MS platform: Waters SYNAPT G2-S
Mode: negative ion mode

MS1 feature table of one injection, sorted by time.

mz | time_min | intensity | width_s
214.024 | 1.29 | 1.2e2 | 58
189.064 | 1.34 | 2.4e2 | 38
322.209 | 1.34 | 2.3e2 | 76
146.948 | 1.34 | 2.1e2 | 75
171.074 | 1.34 | 2.0e2 | 24
300.259 | 1.34 | 1.9e2 | 35
287.221 | 1.34 | 1.7e2 | 61
485.201 | 1.34 | 1.7e2 | 32
251.096 | 1.34 | 1.6e2 | 67
237.115 | 1.34 | 1.6e2 | 20
223.034 | 1.34 | 1.5e2 | 32
377.074 | 1.34 | 1.5e2 | 18
209.935 | 1.34 | 1.2e2 | 21
439.256 | 1.39 | 3.3e2 | 18
611.272 | 1.39 | 2.3e2 | 49
942.563 | 1.39 | 2.3e2 | 75
383.135 | 1.39 | 2.1e2 | 35
395.251 | 1.39 | 2.0e2 | 26
209.087 | 1.39 | 1.9e2 | 93
186.046 | 1.39 | 1.9e2 | 35
565.288 | 1.39 | 1.6e2 | 93
381.163 | 1.44 | 3.1e2 | 46
254.045 | 1.44 | 1.8e2 | 23
463.289 | 1.44 | 1.7e2 | 29
327.212 | 1.44 | 1.6e2 | 26
195.037 | 1.44 | 1.5e2 | 61
197.028 | 1.44 | 1.4e2 | 23
243.181 | 1.52 | 1.8e2 | 55
327.256 | 1.52 | 1.6e2 | 32
309.202 | 1.52 | 1.4e2 | 26
378.906 | 1.52 | 1.3e2 | 52
367.208 | 1.52 | 1.3e2 | 38
220.030 | 1.52 | 1.1e2 | 26
313.101 | 1.57 | 3.1e2 | 52
239.068 | 1.57 | 2.6e2 | 78
351.176 | 1.57 | 2.4e2 | 49
275.089 | 1.57 | 1.8e2 | 58
256.237 | 1.57 | 1.6e2 | 55
157.940 | 1.57 | 1.6e2 | 29
1064.553 | 1.62 | 2.1e2 | 69
350.118 | 1.62 | 1.9e2 | 78
323.216 | 1.62 | 1.8e2 | 17
160.984 | 1.62 | 1.8e2 | 34
737.435 | 1.67 | 3.2e2 | 32
353.132 | 1.67 | 2.8e2 | 64
295.154 | 1.67 | 1.6e2 | 38
129.027 | 1.67 | 1.4e2 | 21
182.053 | 1.67 | 1.3e2 | 12
323.162 | 1.72 | 2.2e2 | 76
179.890 | 1.72 | 1.8e2 | 142
353.151 | 1.72 | 1.8e2 | 20
963.573 | 1.72 | 1.7e2 | 66
251.167 | 1.72 | 1.6e2 | 38
138.114 | 1.72 | 1.5e2 | 29
285.132 | 1.72 | 1.3e2 | 29
441.184 | 1.72 | 1.0e2 | 41
806.349 | 1.77 | 1.9e2 | 87
489.280 | 1.77 | 1.5e2 | 35
379.204 | 1.77 | 1.3e2 | 26
313.163 | 1.82 | 3.0e2 | 35
181.018 | 1.82 | 2.1e2 | 55
738.428 | 1.82 | 2.1e2 | 41
325.136 | 1.82 | 1.5e2 | 18
154.023 | 1.82 | 1.5e2 | 18
299.148 | 1.82 | 1.3e2 | 29
510.287 | 1.87 | 2.4e2 | 168
350.118 | 1.87 | 1.9e2 | 78
579.208 | 1.87 | 1.8e2 | 23
435.161 | 1.87 | 1.7e2 | 23
156.903 | 1.87 | 1.7e2 | 32
261.041 | 1.92 | 1.6e2 | 38
316.942 | 1.92 | 1.4e2 | 26
380.154 | 2.00 | 1.7e2 | 20
380.150 | 2.00 | 1.6e2 | 32
187.141 | 2.00 | 1.5e2 | 29
383.130 | 2.00 | 1.5e2 | 23
279.055 | 2.00 | 1.4e2 | 38
179.045 | 2.00 | 1.3e2 | 52
792.431 | 2.05 | 2.3e2 | 93
1031.486 | 2.05 | 2.2e2 | 87
839.418 | 2.05 | 1.7e2 | 73
385.177 | 2.05 | 1.6e2 | 32
585.332 | 2.05 | 1.5e2 | 110
224.062 | 2.05 | 1.5e2 | 20
210.082 | 2.05 | 1.4e2 | 32
455.122 | 2.05 | 1.3e2 | 35
439.258 | 2.05 | 1.1e2 | 29
239.061 | 2.10 | 1.8e2 | 23
1017.572 | 2.10 | 1.7e2 | 50
666.018 | 2.15 | 2.1e2 | 29
308.148 | 2.15 | 1.8e2 | 75
393.217 | 2.15 | 1.6e2 | 32
353.134 | 2.20 | 2.6e2 | 81
206.015 | 2.20 | 2.3e2 | 87
275.089 | 2.20 | 2.0e2 | 20
323.157 | 2.20 | 2.0e2 | 38
469.138 | 2.20 | 1.9e2 | 127
143.998 | 2.20 | 1.4e2 | 26
171.991 | 2.25 | 2.0e2 | 66
145.059 | 2.25 | 1.4e2 | 15
1065.549 | 2.25 | 1.4e2 | 24
737.429 | 2.30 | 3.5e2 | 70
1063.555 | 2.30 | 3.2e2 | 58
230.989 | 2.30 | 1.8e2 | 93
387.274 | 2.30 | 1.8e2 | 116
228.802 | 2.30 | 1.6e2 | 96
154.024 | 2.30 | 1.5e2 | 41
669.415 | 2.30 | 1.5e2 | 26
159.903 | 2.30 | 1.5e2 | 24
425.162 | 2.30 | 1.5e2 | 29
394.163 | 2.35 | 2.3e2 | 107
529.276 | 2.35 | 1.4e2 | 21
968.587 | 2.35 | 1.2e2 | 18
382.163 | 2.40 | 2.8e2 | 43
342.191 | 2.40 | 2.3e2 | 41
354.140 | 2.40 | 2.2e2 | 64
716.434 | 2.40 | 2.1e2 | 29
146.948 | 2.40 | 1.8e2 | 64
437.181 | 2.40 | 1.6e2 | 105
367.206 | 2.48 | 2.0e2 | 17
299.147 | 2.48 | 1.6e2 | 23
155.044 | 2.48 | 1.6e2 | 50
222.047 | 2.48 | 1.5e2 | 58
227.133 | 2.53 | 3.7e2 | 171
243.200 | 2.53 | 3.6e2 | 34
274.981 | 2.53 | 3.4e2 | 26
257.214 | 2.53 | 3.3e2 | 14
327.213 | 2.53 | 3.2e2 | 23
153.982 | 2.53 | 2.9e2 | 96
267.234 | 2.53 | 2.8e2 | 14
287.185 | 2.53 | 2.7e2 | 75
337.231 | 2.53 | 2.6e2 | 26
185.089 | 2.53 | 2.5e2 | 64
251.168 | 2.53 | 2.4e2 | 15
199.104 | 2.53 | 2.4e2 | 121
491.336 | 2.53 | 2.4e2 | 26
215.134 | 2.53 | 2.3e2 | 101
613.359 | 2.53 | 2.3e2 | 35
295.155 | 2.53 | 2.3e2 | 50
429.138 | 2.53 | 2.3e2 | 35
197.161 | 2.53 | 2.3e2 | 20
287.222 | 2.53 | 2.2e2 | 18
185.018 | 2.53 | 2.2e2 | 41
168.038 | 2.53 | 2.1e2 | 29
571.321 | 2.53 | 2.0e2 | 35
287.148 | 2.53 | 2.0e2 | 35
309.204 | 2.53 | 2.0e2 | 32
193.096 | 2.53 | 1.9e2 | 55
102.968 | 2.53 | 1.9e2 | 52
325.138 | 2.53 | 1.9e2 | 38
323.118 | 2.53 | 1.9e2 | 219
405.256 | 2.53 | 1.9e2 | 38
241.184 | 2.53 | 1.9e2 | 26
209.109 | 2.53 | 1.8e2 | 26
297.167 | 2.53 | 1.8e2 | 26
229.148 | 2.53 | 1.8e2 | 52
159.075 | 2.53 | 1.8e2 | 87
227.170 | 2.53 | 1.7e2 | 21
449.274 | 2.53 | 1.7e2 | 49
263.167 | 2.53 | 1.7e2 | 26
301.162 | 2.53 | 1.6e2 | 70
157.940 | 2.53 | 1.6e2 | 37
239.096 | 2.53 | 1.4e2 | 55
285.242 | 2.58 | 3.5e2 | 14
283.191 | 2.58 | 3.4e2 | 32
238.075 | 2.58 | 2.6e2 | 168
208.992 | 2.58 | 2.3e2 | 84
152.045 | 2.58 | 1.9e2 | 41
469.264 | 2.58 | 1.9e2 | 78
293.210 | 2.58 | 1.8e2 | 70
215.098 | 2.58 | 1.6e2 | 26
295.187 | 2.58 | 1.6e2 | 50
243.183 | 2.58 | 1.6e2 | 12
69.008 | 2.58 | 1.5e2 | 26
229.956 | 2.58 | 1.4e2 | 49
433.317 | 2.63 | 2.5e2 | 49
353.155 | 2.63 | 2.4e2 | 87
130.994 | 2.63 | 2.0e2 | 41
162.901 | 2.63 | 1.7e2 | 122
277.182 | 2.63 | 1.6e2 | 53
333.202 | 2.63 | 1.2e2 | 26
357.159 | 2.68 | 2.4e2 | 26
160.985 | 2.68 | 2.1e2 | 41
235.071 | 2.68 | 1.6e2 | 34
1017.571 | 2.73 | 2.5e2 | 29
197.029 | 2.73 | 2.1e2 | 87
298.153 | 2.73 | 2.0e2 | 23
481.309 | 2.73 | 1.5e2 | 21
381.182 | 2.79 | 2.4e2 | 66
441.286 | 2.79 | 1.9e2 | 49
363.104 | 2.79 | 1.5e2 | 49
156.990 | 2.79 | 1.4e2 | 20
162.991 | 2.79 | 1.4e2 | 38
806.347 | 2.84 | 2.7e2 | 29
391.239 | 2.84 | 2.4e2 | 17
488.288 | 2.84 | 2.2e2 | 32
161.023 | 2.84 | 2.0e2 | 15
182.017 | 2.84 | 1.6e2 | 43
209.088 | 2.84 | 1.6e2 | 24
181.059 | 2.89 | 2.2e2 | 119
377.155 | 2.89 | 1.9e2 | 23
471.312 | 2.89 | 1.9e2 | 75
738.431 | 2.89 | 1.8e2 | 23
397.142 | 2.89 | 1.6e2 | 26
377.076 | 2.89 | 1.3e2 | 17
353.157 | 3.02 | 2.5e2 | 29
210.047 | 3.02 | 2.2e2 | 37
817.448 | 3.02 | 1.4e2 | 26
323.164 | 3.07 | 2.8e2 | 26
1031.499 | 3.07 | 2.4e2 | 29
212.985 | 3.07 | 2.0e2 | 21
666.016 | 3.07 | 2.0e2 | 61
379.207 | 3.07 | 1.8e2 | 58
285.169 | 3.07 | 1.8e2 | 37
383.136 | 3.07 | 1.8e2 | 64
287.148 | 3.12 | 2.1e2 | 53
253.083 | 3.12 | 2.0e2 | 108
409.177 | 3.12 | 1.7e2 | 24
261.069 | 3.12 | 1.5e2 | 26
213.118 | 3.12 | 1.3e2 | 38
349.233 | 3.17 | 2.5e2 | 12
217.117 | 3.17 | 2.4e2 | 58
206.016 | 3.17 | 1.7e2 | 26
275.092 | 3.17 | 1.6e2 | 18
257.215 | 3.17 | 1.2e2 | 26
353.137 | 3.22 | 2.7e2 | 18
168.038 | 3.22 | 2.6e2 | 55
186.121 | 3.22 | 2.6e2 | 61
344.131 | 3.22 | 2.2e2 | 29
157.096 | 3.22 | 1.8e2 | 75
367.208 | 3.22 | 1.8e2 | 21
451.197 | 3.22 | 1.6e2 | 23
455.126 | 3.27 | 2.2e2 | 20
323.147 | 3.27 | 2.2e2 | 41
131.003 | 3.27 | 2.1e2 | 49
185.017 | 3.27 | 1.4e2 | 26
1017.580 | 3.27 | 1.3e2 | 32
214.058 | 3.27 | 1.3e2 | 23
741.445 | 3.32 | 3.7e2 | 64
327.122 | 3.32 | 3.3e2 | 75
258.057 | 3.32 | 3.1e2 | 44
354.196 | 3.32 | 2.2e2 | 55
237.083 | 3.32 | 2.0e2 | 72
209.161 | 3.32 | 2.0e2 | 23
281.141 | 3.32 | 1.7e2 | 40
968.592 | 3.32 | 1.3e2 | 32
283.155 | 3.37 | 2.6e2 | 66
187.942 | 3.37 | 2.1e2 | 34
489.281 | 3.37 | 2.0e2 | 104
223.031 | 3.37 | 1.8e2 | 32
254.045 | 3.37 | 1.7e2 | 61
196.908 | 3.37 | 1.6e2 | 26
487.283 | 3.45 | 3.2e2 | 64
322.209 | 3.45 | 2.7e2 | 142
354.210 | 3.45 | 2.6e2 | 58
338.118 | 3.45 | 2.0e2 | 29
425.165 | 3.45 | 1.8e2 | 20
241.111 | 3.45 | 1.8e2 | 43
222.045 | 3.45 | 1.8e2 | 20
402.151 | 3.45 | 1.3e2 | 17
296.041 | 3.45 | 1.3e2 | 23
613.358 | 3.50 | 3.4e2 | 128
839.413 | 3.50 | 3.2e2 | 23
369.164 | 3.50 | 3.0e2 | 107
461.138 | 3.50 | 2.7e2 | 152
323.184 | 3.50 | 2.6e2 | 162
616.315 | 3.50 | 2.6e2 | 20
365.191 | 3.50 | 2.6e2 | 215
298.153 | 3.50 | 2.5e2 | 130
385.153 | 3.50 | 2.4e2 | 148
467.282 | 3.50 | 2.3e2 | 67
338.202 | 3.50 | 2.1e2 | 58
410.148 | 3.55 | 3.1e2 | 203
669.412 | 3.55 | 3.0e2 | 90
395.234 | 3.55 | 3.0e2 | 38
313.100 | 3.55 | 3.0e2 | 119
393.220 | 3.55 | 2.6e2 | 46
310.144 | 3.55 | 2.4e2 | 32
378.145 | 3.55 | 2.3e2 | 52
152.044 | 3.55 | 2.0e2 | 67
238.076 | 3.55 | 2.0e2 | 82
431.170 | 3.60 | 3.3e2 | 34
365.226 | 3.60 | 3.0e2 | 82
235.929 | 3.60 | 3.0e2 | 73
179.044 | 3.60 | 2.6e2 | 26
432.180 | 3.60 | 2.4e2 | 99
196.068 | 3.60 | 2.2e2 | 229
294.133 | 3.60 | 2.1e2 | 29
341.153 | 3.60 | 1.8e2 | 29
211.139 | 3.60 | 1.8e2 | 41
367.169 | 3.60 | 1.6e2 | 20
239.066 | 3.65 | 2.8e2 | 18
267.197 | 3.65 | 2.4e2 | 46
585.331 | 3.65 | 2.3e2 | 72
1017.570 | 3.65 | 2.1e2 | 67
293.209 | 3.65 | 2.1e2 | 18
102.968 | 3.65 | 1.9e2 | 40
475.153 | 3.70 | 2.8e2 | 134
485.326 | 3.70 | 2.3e2 | 191
113.937 | 3.70 | 2.3e2 | 23
368.227 | 3.70 | 2.1e2 | 44
263.166 | 3.70 | 2.1e2 | 52
311.147 | 3.70 | 2.1e2 | 29
279.125 | 3.70 | 1.9e2 | 64
291.077 | 3.70 | 1.8e2 | 29
229.149 | 3.70 | 1.8e2 | 41
382.225 | 3.70 | 1.6e2 | 24
341.135 | 3.75 | 3.6e2 | 43
487.279 | 3.75 | 3.4e2 | 104
433.173 | 3.75 | 3.2e2 | 38
249.034 | 3.75 | 2.6e2 | 20
569.268 | 3.75 | 2.5e2 | 78
308.148 | 3.75 | 2.4e2 | 17
160.984 | 3.75 | 2.4e2 | 116
379.167 | 3.75 | 2.3e2 | 58
299.144 | 3.75 | 2.2e2 | 58
600.340 | 3.75 | 2.2e2 | 87
398.219 | 3.75 | 2.1e2 | 107
281.139 | 3.75 | 1.9e2 | 46
239.095 | 3.75 | 1.8e2 | 15
267.091 | 3.75 | 1.8e2 | 29
415.305 | 3.75 | 1.7e2 | 26
620.973 | 3.75 | 1.6e2 | 21
435.261 | 3.75 | 1.5e2 | 38
408.177 | 3.80 | 3.5e2 | 96
1065.554 | 3.80 | 3.3e2 | 49
519.344 | 3.80 | 3.3e2 | 108
477.306 | 3.80 | 3.2e2 | 35
505.330 | 3.80 | 3.2e2 | 101
281.175 | 3.80 | 3.2e2 | 119
963.577 | 3.80 | 2.8e2 | 26
309.204 | 3.80 | 2.8e2 | 81
251.131 | 3.80 | 2.7e2 | 23
806.352 | 3.80 | 2.5e2 | 113
300.259 | 3.80 | 2.5e2 | 29
413.208 | 3.80 | 2.4e2 | 32
156.989 | 3.80 | 2.3e2 | 64
341.133 | 3.80 | 2.3e2 | 73
193.096 | 3.80 | 2.3e2 | 84
498.281 | 3.80 | 2.2e2 | 23
310.148 | 3.80 | 2.2e2 | 38
441.185 | 3.80 | 2.2e2 | 113
471.315 | 3.80 | 2.1e2 | 21
209.099 | 3.80 | 2.1e2 | 40
377.149 | 3.80 | 2.0e2 | 67
433.316 | 3.80 | 1.9e2 | 61
134.057 | 3.80 | 1.9e2 | 44
411.171 | 3.80 | 1.9e2 | 35
263.132 | 3.80 | 1.8e2 | 41
349.233 | 3.85 | 3.2e2 | 113
351.176 | 3.85 | 2.9e2 | 111
792.432 | 3.85 | 2.7e2 | 78
835.419 | 3.85 | 2.3e2 | 58
571.315 | 3.85 | 2.2e2 | 37
181.059 | 3.85 | 2.1e2 | 142
397.147 | 3.85 | 2.0e2 | 159
387.276 | 3.85 | 1.8e2 | 23
333.199 | 3.85 | 1.8e2 | 49
220.151 | 3.85 | 1.7e2 | 49
341.101 | 3.93 | 3.3e2 | 102
337.161 | 3.93 | 3.1e2 | 203
423.141 | 3.93 | 2.8e2 | 20
285.242 | 3.93 | 2.0e2 | 78
380.148 | 3.93 | 1.6e2 | 32
117.938 | 3.93 | 1.6e2 | 49
100.938 | 3.98 | 3.3e2 | 101
485.256 | 3.98 | 2.0e2 | 110
169.095 | 3.98 | 2.0e2 | 44
382.185 | 3.98 | 2.0e2 | 38
513.284 | 3.98 | 1.9e2 | 32
599.341 | 3.98 | 1.8e2 | 70
297.018 | 4.03 | 3.1e2 | 131
469.262 | 4.03 | 2.7e2 | 35
964.570 | 4.03 | 2.4e2 | 40
202.035 | 4.03 | 2.3e2 | 55
354.137 | 4.03 | 1.9e2 | 43
367.202 | 4.03 | 1.8e2 | 21
295.186 | 4.03 | 1.8e2 | 46
612.277 | 4.08 | 3.5e2 | 119
1031.485 | 4.08 | 3.1e2 | 113
231.935 | 4.08 | 2.4e2 | 133
269.249 | 4.08 | 2.2e2 | 61
295.172 | 4.08 | 2.0e2 | 29
229.148 | 4.08 | 2.0e2 | 55
432.176 | 4.08 | 1.8e2 | 26
298.243 | 4.08 | 1.8e2 | 38
942.560 | 4.13 | 2.9e2 | 73
114.947 | 4.13 | 2.9e2 | 367
269.139 | 4.13 | 2.2e2 | 64
379.203 | 4.13 | 2.0e2 | 44
267.233 | 4.18 | 2.4e2 | 107
323.215 | 4.18 | 2.3e2 | 102
240.030 | 4.18 | 2.2e2 | 191
173.126 | 4.18 | 2.0e2 | 61
275.166 | 4.18 | 2.0e2 | 26
499.340 | 4.23 | 3.0e2 | 98
963.568 | 4.23 | 2.9e2 | 116
295.153 | 4.23 | 2.7e2 | 98
1031.492 | 4.23 | 2.6e2 | 46
421.216 | 4.23 | 2.4e2 | 29
